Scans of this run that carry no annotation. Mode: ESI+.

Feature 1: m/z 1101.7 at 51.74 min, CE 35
339.2 5
485.3 20
486.3 7
504.2 4
607.3 10
647.3 30
665.3 100
891.4 8
892.4 6
970.5 6
988.5 4
1043.4 17
1073.5 4
1083.6 33

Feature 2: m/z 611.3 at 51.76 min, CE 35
195.1 13
366.3 11
368.2 6
369.2 9
397.3 36
398.3 79
399.3 20
436.2 7
437.2 13
448.2 42
449.2 100
450.2 28
578.3 25
579.3 9

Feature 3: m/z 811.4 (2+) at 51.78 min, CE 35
665.8 7
666.5 9
680.1 53
681.1 10
723.1 9
736.7 100
737.5 22
787.9 9
788.6 14
793.2 7
801.8 7
1065.5 7
1164.6 15
1165.5 12

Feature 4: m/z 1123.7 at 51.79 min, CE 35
863.6 2
898.5 2
948.6 1
994.6 6
1037.6 3
1061.7 2
1065.6 100
1066.7 3
1095.6 3
1105.6 24
1106.8 1

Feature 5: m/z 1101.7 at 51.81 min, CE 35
339.1 7
485.3 17
486.3 8
504.3 5
607.3 11
632.3 4
647.3 28
665.3 100
891.4 6
892.4 6
970.6 5
988.5 5
1043.5 20
1083.6 33

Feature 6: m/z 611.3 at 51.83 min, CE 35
195.1 13
196.1 7
366.3 11
369.2 10
397.3 35
398.3 76
399.3 34
436.3 7
437.2 12
448.3 39
449.3 100
450.2 52
578.3 18
579.3 17

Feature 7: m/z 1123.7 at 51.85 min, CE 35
863.4 3
898.6 2
948.6 1
994.6 8
1037.6 4
1061.7 1
1065.6 100
1066.6 3
1095.7 4
1105.6 25
1106.6 1

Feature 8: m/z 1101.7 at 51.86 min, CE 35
339.2 5
391.3 3
485.4 21
486.3 7
504.3 5
607.3 9
647.3 28
665.3 100
891.3 6
892.3 7
970.5 5
988.5 4
1043.5 18
1083.7 27

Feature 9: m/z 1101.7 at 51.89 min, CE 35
339.2 6
391.3 4
485.3 17
486.3 8
504.2 5
607.3 11
647.3 28
665.3 100
891.4 8
892.4 7
970.5 5
988.5 4
1043.4 18
1083.6 33

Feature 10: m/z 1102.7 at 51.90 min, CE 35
339.2 7
485.3 20
486.3 16
607.2 11
647.3 29
648.3 12
665.3 100
666.3 33
891.4 6
892.4 11
1043.5 15
1044.5 9
1083.6 23
1084.6 23

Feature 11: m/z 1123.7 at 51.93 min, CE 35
863.4 2
898.6 2
948.6 1
994.6 7
1037.6 4
1061.7 1
1065.6 100
1066.7 4
1095.7 3
1105.7 23

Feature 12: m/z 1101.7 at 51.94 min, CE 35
339.1 5
485.4 17
486.2 8
504.2 4
607.3 9
647.4 28
665.3 100
745.3 4
891.3 8
892.4 6
970.5 5
988.5 4
1043.5 18
1083.6 32

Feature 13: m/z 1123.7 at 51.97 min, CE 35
863.5 2
898.6 2
948.7 1
994.6 7
1037.7 4
1061.7 2
1065.6 100
1066.7 3
1095.7 4
1105.7 25

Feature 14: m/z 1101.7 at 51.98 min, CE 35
339.2 6
485.3 16
486.2 8
504.3 4
607.3 13
647.4 31
665.3 100
745.4 4
891.4 8
892.3 6
970.5 6
988.4 4
1043.5 16
1083.6 30

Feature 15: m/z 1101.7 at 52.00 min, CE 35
339.1 6
391.3 4
485.3 21
486.3 7
504.3 5
607.3 10
647.3 29
665.3 100
891.4 7
892.5 6
970.4 5
988.4 5
1043.4 18
1083.6 31

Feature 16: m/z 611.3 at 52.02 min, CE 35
195.1 13
196.1 6
366.3 11
369.2 10
397.3 38
398.3 78
399.3 22
436.3 6
437.2 14
448.3 40
449.3 100
450.3 29
578.2 25
579.3 10

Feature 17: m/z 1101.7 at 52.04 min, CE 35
339.2 5
391.2 4
485.3 16
486.3 8
504.3 4
607.4 9
647.4 26
665.3 100
745.3 3
891.5 7
892.5 6
970.5 4
1043.5 18
1083.6 26

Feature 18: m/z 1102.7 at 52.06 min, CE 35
339.1 6
485.3 21
486.3 15
607.3 11
647.3 25
648.3 13
665.3 100
666.4 33
891.4 5
892.5 10
1043.5 15
1044.4 9
1083.6 18
1084.6 26

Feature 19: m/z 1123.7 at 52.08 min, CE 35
863.5 2
898.5 2
948.6 1
994.6 8
1037.6 4
1061.7 2
1065.6 100
1066.6 3
1095.7 4
1105.7 25

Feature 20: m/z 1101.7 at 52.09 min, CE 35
339.3 5
485.3 18
486.3 9
598.4 4
607.4 9
632.4 4
647.4 27
665.3 100
891.4 7
892.5 8
970.4 5
988.5 5
1043.5 19
1083.5 31

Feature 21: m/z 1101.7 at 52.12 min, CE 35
339.2 7
485.3 18
486.3 8
504.3 5
607.3 10
647.4 27
665.3 100
745.4 4
891.4 7
892.4 6
970.4 4
988.6 4
1043.5 19
1083.6 30

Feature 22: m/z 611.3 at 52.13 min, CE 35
195.1 13
196.1 6
366.3 10
369.2 9
397.3 33
398.3 75
399.3 21
436.2 8
437.2 13
448.2 40
449.2 100
450.2 32
578.3 21
579.3 11

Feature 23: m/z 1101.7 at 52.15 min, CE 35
339.2 6
391.3 3
485.3 16
486.2 7
514.3 3
607.2 9
647.3 26
665.3 100
891.4 5
892.4 5
970.6 4
988.4 4
1043.6 18
1083.6 26

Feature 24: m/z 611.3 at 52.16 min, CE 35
195.1 14
366.2 10
367.2 9
369.2 9
397.3 41
398.3 76
399.3 53
437.2 12
438.2 11
448.3 38
449.3 100
450.2 76
578.3 16
579.3 27

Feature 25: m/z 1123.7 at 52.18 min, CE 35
863.5 2
898.6 2
948.6 1
994.6 8
1037.6 4
1061.6 1
1065.6 100
1066.6 3
1095.6 3
1105.7 25

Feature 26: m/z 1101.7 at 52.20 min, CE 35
339.2 5
485.3 19
486.3 8
504.4 4
607.3 8
632.3 4
647.4 29
665.3 100
891.4 7
892.4 6
970.5 5
988.4 4
1043.5 16
1083.6 32

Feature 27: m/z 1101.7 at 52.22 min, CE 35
339.2 5
391.3 4
485.4 21
486.4 9
504.3 5
607.2 11
632.3 4
647.3 30
665.3 100
891.5 7
892.4 7
970.4 5
1043.5 14
1083.7 33

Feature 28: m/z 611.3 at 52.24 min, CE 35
195.1 13
196.1 7
366.3 11
369.2 10
397.3 33
398.2 73
399.2 33
436.3 8
437.2 13
448.2 41
449.2 100
450.2 49
578.3 20
579.3 16

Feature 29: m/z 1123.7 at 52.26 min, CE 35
863.5 2
898.6 2
948.6 1
994.6 7
1037.6 3
1065.6 100
1066.7 3
1095.7 3
1105.6 25

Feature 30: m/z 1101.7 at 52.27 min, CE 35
339.2 6
485.3 19
486.3 8
504.3 4
607.3 9
647.3 28
665.3 100
745.3 4
891.3 7
892.3 6
970.5 5
988.5 4
1043.4 18
1083.7 32

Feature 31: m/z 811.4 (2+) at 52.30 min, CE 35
666.5 10
679.9 22
680.5 39
722.7 12
736.7 100
737.4 24
788.3 17
793.3 8
794.1 6
801.9 6
1065.5 6
1164.5 14
1165.6 13
1222.6 6

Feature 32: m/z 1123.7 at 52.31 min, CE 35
863.4 2
898.6 2
948.6 1
994.6 8
1037.6 4
1061.7 1
1065.6 100
1066.6 3
1095.7 4
1105.7 24

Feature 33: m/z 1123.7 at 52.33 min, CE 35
863.5 3
898.6 2
948.7 1
994.6 8
1037.6 4
1061.7 1
1065.6 100
1066.6 3
1095.7 4
1105.7 24

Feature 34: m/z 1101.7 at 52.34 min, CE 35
339.2 5
485.3 18
486.3 9
504.3 4
514.3 3
607.3 9
647.4 29
665.3 100
891.4 6
892.5 6
970.6 5
988.4 4
1043.5 16
1083.6 26

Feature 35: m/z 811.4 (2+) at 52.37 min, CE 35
666.1 24
680.1 89
681.1 12
722.7 22
736.4 100
737.0 97
788.2 34
793.3 14
1065.5 11
1066.5 8
1164.5 28
1165.6 19
1221.6 10
1222.6 8

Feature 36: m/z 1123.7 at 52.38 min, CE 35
863.5 3
898.6 2
948.7 1
994.6 7
1037.7 4
1061.7 1
1065.6 100
1066.7 3
1095.6 3
1105.6 22

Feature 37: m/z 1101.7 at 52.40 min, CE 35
339.2 6
485.3 18
486.2 8
504.4 4
607.3 10
632.3 4
647.3 31
665.3 100
891.4 7
892.4 7
970.5 5
988.5 4
1043.4 17
1083.7 33

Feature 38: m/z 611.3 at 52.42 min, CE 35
195.1 13
196.1 6
366.3 11
369.2 9
397.3 35
398.3 74
399.3 26
436.2 7
437.2 13
448.3 39
449.3 100
450.2 35
578.3 20
579.4 12

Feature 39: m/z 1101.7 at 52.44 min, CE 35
339.1 6
391.2 3
485.3 15
486.3 8
607.3 9
632.3 4
647.4 33
665.3 100
891.4 6
892.5 6
970.4 4
988.5 4
1043.4 17
1083.6 30

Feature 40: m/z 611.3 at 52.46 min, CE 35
195.1 13
196.1 7
366.2 10
369.2 8
397.3 32
398.3 69
399.3 35
436.2 7
437.2 14
448.2 34
449.3 100
450.3 47
578.3 19
579.3 16

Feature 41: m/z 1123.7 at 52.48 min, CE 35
863.6 2
881.6 1
898.6 2
948.6 1
994.7 7
1037.6 3
1061.8 2
1065.6 100
1066.6 4
1095.7 3
1105.7 25

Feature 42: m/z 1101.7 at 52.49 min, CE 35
339.3 6
485.3 19
486.3 9
504.3 4
607.3 10
647.3 30
665.3 100
745.3 3
891.4 7
892.4 6
970.5 4
988.4 5
1043.4 17
1083.6 28

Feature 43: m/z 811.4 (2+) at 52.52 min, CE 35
665.9 7
666.7 9
680.2 50
681.0 9
722.4 6
723.1 10
736.7 100
737.5 16
787.9 7
788.6 16
793.3 7
1065.5 7
1164.5 13
1165.5 13

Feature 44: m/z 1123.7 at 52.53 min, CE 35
863.5 2
898.6 2
948.6 1
994.6 7
1037.7 3
1061.7 2
1065.6 100
1066.6 3
1095.6 3
1105.7 23

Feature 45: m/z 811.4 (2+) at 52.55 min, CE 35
665.9 6
666.6 10
680.0 23
680.6 34
723.0 16
736.8 100
737.5 22
788.5 19
793.7 8
1065.5 5
1066.5 6
1164.5 9
1165.6 16
1222.6 7

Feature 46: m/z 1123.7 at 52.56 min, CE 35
863.4 3
898.5 2
948.6 1
994.6 8
1037.7 4
1061.7 2
1065.6 100
1066.7 3
1095.6 3
1105.7 25

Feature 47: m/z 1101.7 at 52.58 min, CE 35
339.2 5
485.3 20
486.3 8
504.3 5
607.3 10
647.3 31
665.3 100
745.3 4
891.4 7
892.4 6
970.4 5
988.4 5
1043.5 15
1083.7 34

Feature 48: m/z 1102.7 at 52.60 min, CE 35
339.2 7
485.3 23
486.3 14
607.3 9
647.3 27
648.3 10
665.3 100
666.4 32
891.4 7
892.4 11
1043.4 14
1044.6 7
1083.6 21
1084.7 22

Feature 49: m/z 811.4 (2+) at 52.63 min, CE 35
666.1 11
680.1 49
681.0 7
722.8 15
736.6 100
737.5 12
788.2 18
793.2 7
802.1 5
1065.5 7
1164.6 14
1165.6 10
1221.5 5
1222.6 5

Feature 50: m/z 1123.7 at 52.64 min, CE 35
863.4 3
898.6 1
948.6 2
994.6 7
1037.6 4
1061.8 1
1065.6 100
1066.6 3
1095.6 4
1105.7 24
1106.6 1

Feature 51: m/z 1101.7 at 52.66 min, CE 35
339.2 5
485.3 19
486.3 8
504.3 5
607.3 10
632.4 4
647.4 31
665.4 100
891.3 6
892.5 7
970.5 5
988.4 4
1043.4 20
1083.6 29

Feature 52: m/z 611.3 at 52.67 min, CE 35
195.0 13
196.1 10
366.3 11
367.3 10
397.2 33
398.3 74
399.3 56
437.2 12
438.3 11
448.2 39
449.2 100
450.2 86
578.3 14
579.3 28

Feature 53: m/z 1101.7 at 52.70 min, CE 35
339.2 6
485.3 21
486.3 8
504.2 4
607.3 11
632.4 3
647.3 29
665.3 100
891.4 7
892.4 7
970.5 7
988.5 4
1043.4 17
1083.6 31

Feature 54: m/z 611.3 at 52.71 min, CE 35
195.1 13
366.2 12
368.2 6
369.2 9
397.3 36
398.3 78
399.3 24
436.2 6
437.2 13
448.3 42
449.3 100
450.2 33
578.2 24
579.3 11

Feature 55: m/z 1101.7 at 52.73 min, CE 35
339.3 5
391.3 4
485.3 18
486.3 6
504.2 4
607.3 11
647.3 29
665.3 100
891.5 7
892.5 7
970.4 6
988.5 4
1043.4 18
1083.6 30

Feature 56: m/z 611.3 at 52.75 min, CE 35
195.1 14
196.1 9
366.2 12
369.2 9
397.3 39
398.3 78
399.3 42
436.2 8
437.2 13
448.3 46
449.3 100
450.2 53
578.3 16
579.3 20

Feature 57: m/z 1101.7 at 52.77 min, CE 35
339.2 7
391.3 4
485.3 19
486.3 7
504.3 5
607.3 10
647.3 30
665.3 100
891.4 8
892.4 5
970.5 6
988.5 5
1043.5 20
1083.6 33

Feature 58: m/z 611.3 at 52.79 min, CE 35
195.1 12
196.1 7
366.2 10
369.2 8
397.3 33
398.3 76
399.3 34
436.3 7
437.2 12
448.3 35
449.2 100
450.2 51
578.3 19
579.3 15

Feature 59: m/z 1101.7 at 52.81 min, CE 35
339.2 5
391.2 3
485.3 15
486.3 8
607.4 8
632.4 4
647.3 28
665.3 100
891.4 7
892.5 7
970.4 5
988.4 5
1043.4 18
1083.6 29

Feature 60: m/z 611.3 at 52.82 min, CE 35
195.1 13
196.1 10
366.3 12
369.2 9
397.3 37
398.3 79
399.3 53
437.2 14
438.2 11
448.2 35
449.3 100
450.2 78
578.2 17
579.3 27

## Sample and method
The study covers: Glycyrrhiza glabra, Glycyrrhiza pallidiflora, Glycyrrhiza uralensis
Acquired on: LTQ-FT (Thermo Fisher Scientific)
Run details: organism: Glycyrrhiza uralensis; tissue: leaf; isolate: KDRI2022_SE34_GU0001
Dataset: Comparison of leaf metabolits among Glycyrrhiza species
